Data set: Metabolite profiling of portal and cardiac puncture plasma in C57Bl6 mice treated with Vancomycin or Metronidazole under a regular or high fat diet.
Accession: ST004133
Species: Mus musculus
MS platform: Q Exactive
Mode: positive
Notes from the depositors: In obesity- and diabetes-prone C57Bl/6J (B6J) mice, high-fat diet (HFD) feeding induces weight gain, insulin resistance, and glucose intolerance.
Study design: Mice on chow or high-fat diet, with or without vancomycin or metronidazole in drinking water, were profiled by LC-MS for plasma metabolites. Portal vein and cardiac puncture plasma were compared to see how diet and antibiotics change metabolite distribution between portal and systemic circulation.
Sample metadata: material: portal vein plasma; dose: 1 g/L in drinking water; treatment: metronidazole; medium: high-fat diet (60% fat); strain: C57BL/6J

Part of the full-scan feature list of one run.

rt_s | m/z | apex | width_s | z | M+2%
396 | 173.070 | 9.2e5 | 2 | 1 | -
396 | 605.353 | 2.4e5 | 5 | - | -
397 | 86.948 | 3.6e5 | 1 | - | -
397 | 86.949 | 8.7e5 | 1 | - | -
397 | 87.060 | 5.8e5 | 1 | - | -
398 | 427.386 | 2.9e5 | 3 | 1 | -
398 | 796.576 | 2.6e6 | 3 | 1 | -
398 | 448.339 | 5.4e5 | 3 | 1 | -
398 | 452.371 | 2.0e5 | 3 | - | -
398 | 146.059 | 2.9e5 | 3 | - | -
398 | 792.582 | 1.8e6 | 4 | 1 | -
398 | 146.092 | 3.7e5 | 3 | - | -
398 | 157.075 | 2.2e5 | 4 | - | -
399 | 87.060 | 1.6e6 | 3 | 1 | -
399 | 796.612 | 1.3e6 | 4 | 1 | -
399 | 195.639 | 3.2e5 | 3 | - | -
399 | 227.077 | 3.2e5 | 3 | - | -
399 | 87.171 | 2.8e5 | 3 | - | -
399 | 249.059 | 1.9e5 | 3 | - | -
399 | 206.093 | 1.9e5 | 3 | - | -
399 | 428.371 | 2.5e6 | 3 | 1 | 5
399 | 87.061 | 2.1e6 | 3 | - | -
399 | 87.396 | 1.3e6 | 1 | - | -
399 | 159.091 | 6.4e5 | 3 | 1 | -
400 | 778.531 | 2.1e5 | 3 | 1 | -
400 | 132.080 | 1.8e5 | 3 | - | -
400 | 798.624 | 1.7e5 | 4 | - | -
400 | 87.508 | 1.3e6 | 1 | - | -
400 | 234.068 | 9.5e5 | 2 | 1 | -
400 | 798.588 | 5.5e5 | 5 | 1 | -
400 | 87.174 | 1.2e6 | 3 | - | -
400 | 742.570 | 7.3e5 | 3 | 1 | -
401 | 639.697 | 1.6e5 | 2 | - | -
401 | 87.733 | 1.5e5 | 1 | - | -
401 | 87.619 | 5.0e5 | 2 | - | -
401 | 301.119 | 2.2e5 | 2 | - | -
401 | 87.172 | 7.5e5 | 3 | - | -
401 | 787.520 | 6.1e5 | 3 | - | -
401 | 196.897 | 2.2e5 | 3 | - | -
401 | 196.646 | 5.9e5 | 3 | - | -
401 | 87.619 | 5.5e5 | 2 | - | -
402 | 84.282 | 1.1e6 | 1 | - | -
402 | 87.621 | 5.0e5 | 1 | - | -
402 | 87.733 | 2.2e5 | 1 | - | -
402 | 84.505 | 2.0e5 | 1 | - | -
402 | 159.924 | 1.7e5 | 5 | - | -
402 | 84.393 | 1.2e6 | 1 | - | -
402 | 771.565 | 4.0e5 | 3 | - | -
402 | 771.599 | 3.1e5 | 5 | - | -
402 | 414.355 | 1.8e5 | 2 | - | -
402 | 399.355 | 1.9e5 | 3 | - | -
402 | 85.840 | 1.7e5 | 3 | - | -
403 | 770.561 | 5.0e5 | 5 | - | -
403 | 193.095 | 1.8e5 | 1 | - | -
403 | 117.065 | 4.7e5 | 3 | - | -
403 | 772.613 | 7.4e5 | 5 | 1 | -
403 | 425.343 | 4.8e5 | 4 | - | -
404 | 209.091 | 4.4e5 | 4 | - | -
404 | 84.059 | 1.7e5 | 4 | - | -
404 | 424.339 | 1.8e6 | 3 | - | -
404 | 184.072 | 1.1e6 | 12 | - | -
404 | 178.133 | 1.8e5 | 3 | - | -
404 | 84.507 | 1.6e6 | 3 | - | -
404 | 84.619 | 8.1e5 | 4 | - | -
404 | 769.551 | 2.3e5 | 3 | - | -
404 | 759.677 | 1.9e5 | 2 | - | -
405 | 189.639 | 7.4e5 | 4 | - | -
405 | 270.216 | 4.7e5 | 2 | - | -
405 | 189.890 | 2.6e5 | 5 | - | -
405 | 771.060 | 1.7e5 | 2 | - | -
405 | 87.398 | 1.3e6 | 3 | - | -
405 | 746.562 | 1.1e6 | 4 | - | -
405 | 84.617 | 3.8e5 | 5 | - | -
406 | 744.584 | 2.6e6 | 3 | 1 | -
406 | 744.547 | 1.6e6 | 3 | 1 | -
406 | 774.629 | 3.3e5 | 5 | 1 | -
406 | 770.053 | 2.8e5 | 3 | - | -
406 | 425.284 | 2.8e5 | 2 | - | -
406 | 422.323 | 2.3e5 | 4 | - | -
406 | 747.566 | 5.1e5 | 4 | - | -
406 | 776.606 | 2.4e5 | 2 | - | -
406 | 81.393 | 2.0e5 | 3 | - | -
406 | 84.731 | 2.0e5 | 2 | - | -
406 | 82.954 | 1.6e5 | 3 | - | -
406 | 730.532 | 1.9e6 | 3 | 1 | -
406 | 754.530 | 2.5e5 | 8 | - | -
406 | 182.984 | 2.2e5 | 5 | - | -
406 | 391.281 | 2.0e5 | 14 | - | -
406 | 228.047 | 1.6e5 | 12 | - | -
406 | 752.514 | 1.5e5 | 2 | - | -
406 | 781.045 | 2.5e5 | 2 | 1 | -
406 | 774.557 | 2.0e5 | 4 | 1 | -
407 | 718.568 | 7.2e5 | 4 | 1 | -
407 | 748.576 | 5.6e5 | 3 | 1 | 22
407 | 126.021 | 1.6e5 | 5 | - | -
407 | 398.324 | 1.5e6 | 3 | 1 | -
407 | 81.616 | 8.8e5 | 3 | - | -
407 | 81.615 | 5.7e5 | 2 | - | -
407 | 81.728 | 3.5e5 | 2 | - | -
407 | 81.727 | 2.1e5 | 3 | - | -
407 | 768.543 | 2.1e5 | 2 | 2 | -
407 | 769.584 | 1.7e5 | 1 | - | -
407 | 755.532 | 1.7e5 | 3 | - | -
407 | 720.547 | 4.3e5 | 3 | 1 | 21
407 | 234.097 | 1.6e5 | 3 | - | -
407 | 704.516 | 1.6e5 | 3 | 1 | -
408 | 102.127 | 1.6e6 | 3 | - | -
408 | 564.355 | 6.7e5 | 3 | 1 | 11
408 | 206.091 | 1.9e5 | 2 | - | -
408 | 720.583 | 1.7e6 | 4 | - | -
408 | 120.080 | 1.5e6 | 1 | - | -
408 | 88.075 | 4.6e5 | 3 | - | -
408 | 159.095 | 3.6e5 | 3 | - | -
408 | 151.096 | 3.4e5 | 35 | - | -
409 | 706.532 | 1.2e6 | 3 | 1 | 12
409 | 648.375 | 1.2e6 | 4 | 1 | 9
409 | 721.587 | 6.9e5 | 4 | 1 | -
409 | 128.130 | 6.5e5 | 1 | - | -
409 | 301.283 | 4.6e5 | 3 | 1 | -
409 | 114.066 | 3.2e5 | 9 | - | -
409 | 371.324 | 3.0e5 | 4 | 1 | -
409 | 406.188 | 1.5e5 | 2 | - | -
409 | 193.096 | 6.4e5 | 3 | - | -
409 | 347.140 | 6.0e5 | 4 | 1 | 6
409 | 393.306 | 2.4e5 | 4 | 1 | -
409 | 176.070 | 2.1e5 | 4 | 1 | -
409 | 101.070 | 7.1e5 | 5 | - | -
409 | 250.178 | 1.6e5 | 4 | - | -
409 | 121.083 | 7.2e5 | 1 | - | -
409 | 396.308 | 5.5e5 | 4 | 1 | -
409 | 272.206 | 4.6e5 | 3 | - | -
409 | 130.049 | 1.7e5 | 6 | - | -
410 | 653.330 | 2.5e5 | 5 | 1 | -
410 | 191.080 | 5.2e5 | 4 | 1 | -
410 | 369.121 | 2.8e5 | 4 | 1 | -
410 | 252.180 | 1.7e5 | 4 | 1 | -
410 | 102.127 | 1.9e6 | 4 | - | -
410 | 144.981 | 9.1e5 | 6 | - | -
410 | 146.979 | 5.2e5 | 5 | 1 | -
410 | 213.062 | 4.0e5 | 4 | 1 | -
410 | 394.292 | 2.9e5 | 4 | - | -
410 | 167.083 | 2.0e5 | 4 | - | -
410 | 149.059 | 5.0e5 | 3 | 1 | -
410 | 131.048 | 3.1e5 | 3 | - | -
410 | 204.044 | 2.1e5 | 6 | - | -
410 | 80.024 | 2.0e5 | 12 | - | -
410 | 192.104 | 1.6e5 | 3 | - | -
411 | 188.067 | 2.5e5 | 2 | - | -
411 | 190.085 | 1.9e5 | 4 | - | -
411 | 210.049 | 1.8e6 | 4 | 1 | -
411 | 221.091 | 8.1e5 | 4 | 1 | -
411 | 243.072 | 2.1e5 | 3 | - | -
411 | 196.117 | 1.6e5 | 3 | - | -
411 | 127.124 | 1.0e6 | 3 | - | -
411 | 405.158 | 1.7e5 | 3 | 1 | -
411 | 776.572 | 1.7e5 | 4 | 1 | -
412 | 157.109 | 1.8e5 | 3 | - | -
412 | 370.292 | 1.9e6 | 3 | 1 | 1
412 | 218.099 | 1.2e6 | 4 | 1 | -
412 | 135.101 | 2.3e5 | 13 | - | -
412 | 217.093 | 1.7e5 | 3 | - | -
412 | 172.123 | 1.6e5 | 3 | - | -
412 | 372.308 | 1.9e6 | 3 | 1 | -
412 | 100.111 | 2.2e5 | 36 | - | -
412 | 116.143 | 2.1e5 | 4 | - | -
412 | 116.106 | 1.7e5 | 10 | - | -
412 | 88.112 | 6.3e5 | 4 | 1 | -
412 | 130.158 | 4.6e5 | 6 | 1 | -
413 | 102.127 | 2.2e6 | 2 | - | -
413 | 171.148 | 6.1e5 | 8 | - | -
413 | 195.122 | 5.5e5 | 35 | - | -
413 | 128.081 | 4.5e5 | 1 | - | -
413 | 87.055 | 1.6e5 | 9 | - | -
414 | 101.070 | 9.3e5 | 4 | - | -
414 | 171.184 | 5.5e5 | 37 | - | -
414 | 173.200 | 2.9e5 | 11 | 1 | -
414 | 130.097 | 4.6e5 | 3 | 1 | -
414 | 173.077 | 4.8e5 | 5 | - | -
414 | 286.222 | 4.0e5 | 3 | 1 | -
414 | 83.060 | 3.4e5 | 12 | - | -
414 | 145.169 | 2.7e5 | 12 | - | -
415 | 102.127 | 2.3e6 | 2 | - | -
415 | 90.976 | 4.0e5 | 9 | - | -
415 | 124.086 | 3.8e5 | 12 | 1 | -
415 | 139.122 | 2.9e5 | 11 | - | -
415 | 128.081 | 1.0e6 | 2 | - | -
415 | 146.164 | 2.3e5 | 6 | - | -
415 | 240.179 | 1.8e5 | 11 | - | -
416 | 102.127 | 2.2e6 | 4 | - | -
416 | 368.277 | 3.2e5 | 4 | 1 | -
416 | 72.080 | 9.1e5 | 1 | - | -
416 | 155.010 | 5.3e5 | 4 | - | -
416 | 90.976 | 4.7e5 | 2 | - | -
416 | 158.153 | 4.5e5 | 3 | 1 | -
416 | 347.296 | 4.9e5 | 3 | 1 | -
416 | 115.122 | 1.8e5 | 10 | - | -
417 | 276.124 | 2.9e5 | 4 | - | -
417 | 123.043 | 2.2e5 | 3 | - | -
418 | 234.156 | 1.6e6 | 5 | - | -
418 | 226.043 | 9.5e5 | 3 | - | -
